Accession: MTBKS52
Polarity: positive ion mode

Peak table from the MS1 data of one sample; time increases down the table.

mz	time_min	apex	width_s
174.958	9.75	3.0e0	4
142.964	9.78	6.6e0	3
182.003	9.78	3.0e0	5
145.961	9.78	9.1e0	5
350.251	9.78	4.1e0	3
103.959	9.78	3.0e0	5
213.891	9.78	3.0e0	3
112.087	9.78	2.0e0	4
145.937	9.80	1.5e1	6
188.972	9.81	3.0e0	4
102.134	9.82	5.1e0	7
169.980	9.83	1.8e1	3
171.992	9.83	6.1e0	4
160.970	9.83	4.1e0	9
241.894	9.85	1.8e1	4
111.987	9.86	2.3e1	5
143.965	9.86	1.7e1	4
169.986	9.86	1.6e1	4
149.957	9.86	8.6e0	4
101.005	9.86	4.1e0	3
110.018	9.89	2.4e1	4
129.956	9.89	5.1e0	5
154.998	9.89	2.2e1	8
163.990	9.89	4.1e0	5
112.379	9.89	2.0e0	4
158.009	9.90	1.6e1	11
100.013	9.90	6.1e0	5
416.212	9.90	4.1e0	4
101.511	9.91	5.1e0	4
102.512	9.92	3.0e0	6
140.999	9.94	1.4e1	11
100.021	9.94	7.1e0	7
102.089	9.94	6.1e0	3
110.519	9.94	5.1e0	5
142.995	9.94	5.0e0	5
126.962	9.95	5.2e0	4
154.990	9.96	2.0e1	8
112.965	9.96	1.4e1	3
112.518	9.96	1.1e1	11
101.070	9.96	7.1e0	2
127.969	9.96	3.0e0	5
169.979	9.97	1.4e1	5
159.968	9.98	1.4e1	6
145.957	9.98	1.0e1	4
113.018	9.99	1.3e1	8
126.950	9.99	4.5e0	4
176.981	9.99	3.0e0	4
258.895	10.00	1.3e1	5
236.173	10.00	3.0e0	5
224.985	10.00	2.0e0	4
182.989	10.00	2.2e1	4
111.986	10.00	2.0e1	6
124.962	10.00	6.1e0	7
270.897	10.01	5.4e0	4
169.984	10.02	1.2e1	4
153.012	10.02	4.1e0	5
101.078	10.04	6.2e0	4
360.317	10.05	6.1e0	5
127.975	10.05	7.1e0	6
140.958	10.05	4.1e0	5
184.987	10.06	2.3e1	6
113.013	10.06	1.0e1	5
117.938	10.06	5.1e0	5
243.888	10.07	8.1e0	4
201.002	10.07	4.1e0	4
122.965	10.07	3.0e0	3
130.967	10.08	3.9e1	5
187.963	10.08	7.1e0	6
139.984	10.09	2.0e1	4
130.008	10.09	7.5e0	3
242.893	10.09	6.1e0	6
143.962	10.10	2.2e1	10
142.992	10.10	6.1e0	4
113.512	10.10	3.0e0	6
115.969	10.12	2.2e1	19
111.523	10.12	2.1e1	16
154.995	10.12	1.6e1	4
102.036	10.12	6.1e0	5
114.514	10.12	2.0e0	4
109.525	10.13	4.1e0	4
100.510	10.14	2.6e1	43
182.985	10.14	1.8e1	8
195.924	10.14	3.0e0	4
153.984	10.16	1.1e1	5
153.127	10.16	4.1e0	3
261.232	10.16	1.6e1	4
165.983	10.16	9.1e0	5
191.173	10.16	5.1e0	5
139.036	10.16	3.0e0	2
346.297	10.18	2.2e1	9
112.955	10.18	5.3e0	5
148.966	10.18	2.0e0	3
335.262	10.19	1.6e1	4
569.239	10.19	5.1e0	2
139.993	10.20	3.1e1	6
360.317	10.20	1.3e1	6
126.962	10.20	8.1e0	6
223.989	10.20	8.1e0	4
660.388	10.21	1.1e1	5
303.896	10.21	8.1e0	3
154.990	10.22	1.2e1	5
171.998	10.22	1.0e1	7
135.124	10.22	9.1e0	4
111.986	10.22	1.7e1	7
338.261	10.22	3.0e0	4
694.406	10.23	2.8e1	6
381.269	10.23	1.4e1	6
143.958	10.23	1.4e1	4
110.020	10.24	3.2e1	63
111.518	10.24	1.2e1	5
139.988	10.25	2.5e1	7
102.089	10.25	7.1e0	7
659.367	10.26	2.0e1	6
169.975	10.26	1.3e1	5
569.241	10.27	6.1e0	2
102.017	10.27	6.1e0	4
113.515	10.27	2.0e0	4
139.994	10.28	2.1e1	4
335.253	10.28	1.3e1	3
145.933	10.28	9.3e0	4
114.978	10.28	7.1e0	4
109.972	10.28	2.0e0	4
190.939	10.29	3.0e0	5
111.521	10.30	2.1e1	21
100.013	10.31	1.1e1	3
223.993	10.31	1.0e1	5
114.016	10.31	4.1e0	5
116.972	10.31	4.1e0	3
130.971	10.33	3.3e1	3
156.972	10.33	1.1e1	3
275.896	10.33	6.1e0	3
101.004	10.33	4.1e0	5
125.971	10.34	5.1e0	3
346.301	10.35	1.7e1	6
452.244	10.35	6.1e0	4
111.122	10.35	4.1e0	7
519.334	10.36	3.8e1	9
158.003	10.36	1.5e1	5
733.312	10.36	7.1e0	4
337.246	10.37	1.3e1	5
135.120	10.37	8.1e0	7
191.183	10.37	6.1e0	6
184.988	10.38	2.1e1	4
112.963	10.38	1.5e1	11
114.974	10.38	8.1e0	3
109.097	10.38	2.0e0	5
115.965	10.39	2.3e1	11
521.311	10.39	8.1e0	3
568.235	10.39	6.1e0	5
140.956	10.39	4.1e0	4
129.949	10.39	3.7e0	3
128.957	10.40	3.4e1	8
393.237	10.40	4.1e0	6
109.025	10.40	3.0e0	6
659.358	10.41	1.8e1	4
147.968	10.41	6.1e0	5
110.526	10.43	9.5e0	5
163.991	10.43	7.0e0	6
446.236	10.43	3.0e0	6
472.280	10.43	2.0e0	7
182.986	10.44	1.8e1	5
731.302	10.44	2.8e1	5
795.240	10.44	4.1e0	5
101.011	10.44	4.1e0	5
354.281	10.45	2.9e1	9
366.148	10.45	1.6e1	5
367.152	10.46	3.2e1	6
100.962	10.46	3.0e0	5
143.964	10.47	2.1e1	11
127.978	10.47	4.1e0	3
184.989	10.48	1.9e1	4
112.091	10.48	3.0e0	4
673.285	10.48	2.0e0	5
337.255	10.49	1.0e1	3
154.964	10.49	7.9e0	3
113.017	10.49	1.3e1	5
145.959	10.50	9.7e0	3
126.974	10.50	4.1e0	4
241.886	10.51	2.1e1	8
100.013	10.51	9.8e0	13
145.927	10.51	8.1e0	4
101.504	10.51	6.1e0	3
382.259	10.52	3.0e0	4
102.091	10.52	3.0e0	6
139.023	10.52	3.0e0	4
335.264	10.53	2.8e1	5
201.013	10.53	6.1e0	5
102.513	10.54	3.0e0	2
143.044	10.56	4.1e0	4
102.091	10.56	3.0e0	6
125.970	10.57	7.1e0	4
141.960	10.59	3.7e1	4
111.982	10.59	1.5e1	5
367.146	10.60	8.8e0	5
149.959	10.60	5.3e0	7
182.189	10.60	4.1e0	6
731.285	10.60	1.6e1	4
452.242	10.60	6.1e0	8
477.275	10.61	1.7e1	3
155.978	10.61	6.1e0	3
